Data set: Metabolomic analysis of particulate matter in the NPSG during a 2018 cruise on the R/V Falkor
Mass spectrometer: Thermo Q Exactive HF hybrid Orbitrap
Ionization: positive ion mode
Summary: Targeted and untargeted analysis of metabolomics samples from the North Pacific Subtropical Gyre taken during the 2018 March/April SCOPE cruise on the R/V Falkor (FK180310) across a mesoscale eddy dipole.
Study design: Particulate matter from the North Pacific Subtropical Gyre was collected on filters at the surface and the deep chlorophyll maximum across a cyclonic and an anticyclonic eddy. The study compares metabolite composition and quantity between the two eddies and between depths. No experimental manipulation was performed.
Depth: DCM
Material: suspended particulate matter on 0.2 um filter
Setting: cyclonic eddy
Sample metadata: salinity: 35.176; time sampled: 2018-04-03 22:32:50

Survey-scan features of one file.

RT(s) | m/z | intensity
9 | 226.905 | 4.8e5
9 | 294.874 | 4.6e5
9 | 760.794 | 4.6e5
9 | 78.956 | 4.4e5
9 | 705.840 | 4.2e5
9 | 354.895 | 3.9e5
9 | 780.802 | 3.9e5
9 | 462.821 | 3.7e5
10 | 122.097 | 6.1e6
10 | 61.040 | 7.8e5
10 | 184.920 | 4.9e5
10 | 253.105 | 4.8e5
10 | 169.980 | 3.9e5
11 | 80.050 | 1.2e6
11 | 292.908 | 8.9e5
11 | 358.880 | 6.5e5
12 | 226.937 | 8.0e5
12 | 70.066 | 3.6e5
13 | 186.944 | 1.2e6
13 | 272.970 | 7.5e5
20 | 120.972 | 5.8e5
39 | 122.007 | 5.7e5
55 | 87.092 | 1.5e6
55 | 103.087 | 3.9e5
93 | 296.046 | 2.6e6
93 | 348.202 | 2.3e6
94 | 304.175 | 3.7e6
94 | 287.149 | 4.2e5
94 | 309.131 | 3.8e5
94 | 332.207 | 3.7e5
98 | 214.090 | 1.6e6
98 | 118.065 | 9.7e5
98 | 280.176 | 7.6e5
98 | 263.149 | 4.7e5
99 | 113.060 | 2.7e6
100 | 236.149 | 5.2e5
100 | 219.123 | 4.1e5
106 | 198.185 | 1.1e6
106 | 196.170 | 1.0e6
106 | 172.133 | 4.2e5
106 | 432.280 | 4.1e5
108 | 184.170 | 8.4e5
108 | 388.254 | 6.1e5
109 | 226.180 | 9.9e5
109 | 244.191 | 7.0e5
110 | 344.228 | 8.8e5
113 | 300.202 | 1.0e6
113 | 283.175 | 5.3e5
115 | 109.102 | 5.6e5
116 | 256.175 | 6.7e5
116 | 190.957 | 4.2e5
116 | 87.092 | 3.8e5
117 | 239.149 | 1.6e6
117 | 188.958 | 3.8e5
120 | 100.076 | 1.2e6
122 | 195.123 | 3.6e6
122 | 114.092 | 1.4e6
122 | 212.149 | 5.6e5
123 | 95.086 | 7.4e5
123 | 183.102 | 7.0e5
123 | 138.091 | 7.7e6
123 | 202.180 | 7.1e5
123 | 239.139 | 6.1e5
124 | 124.076 | 5.7e5
124 | 112.076 | 5.4e5
127 | 152.071 | 2.4e6
127 | 124.087 | 7.3e5
128 | 130.086 | 4.7e5
129 | 151.097 | 1.6e6
130 | 168.123 | 6.4e5
135 | 168.066 | 7.8e5
136 | 124.041 | 8.0e5
138 | 87.092 | 4.5e5
139 | 182.118 | 7.9e5
149 | 123.055 | 6.4e5
157 | 168.096 | 3.8e5
182 | 144.982 | 4.2e6
182 | 233.915 | 5.9e5
182 | 235.913 | 5.5e5
183 | 121.040 | 1.1e6
186 | 139.050 | 7.0e5
188 | 171.084 | 2.9e6
189 | 153.074 | 2.1e6
191 | 124.039 | 6.1e5
192 | 150.113 | 1.8e6
195 | 87.092 | 4.1e5
208 | 181.127 | 4.6e5
214 | 268.104 | 1.9e6
214 | 273.089 | 5.3e5
229 | 136.062 | 6.9e6
229 | 138.056 | 4.4e7
229 | 137.059 | 7.0e5
230 | 139.053 | 5.9e5
231 | 388.036 | 6.9e5
242 | 114.066 | 4.3e5
245 | 181.102 | 5.1e5
252 | 139.075 | 6.0e5
257 | 166.086 | 4.6e5
260 | 123.081 | 2.5e6
260 | 115.076 | 5.6e5
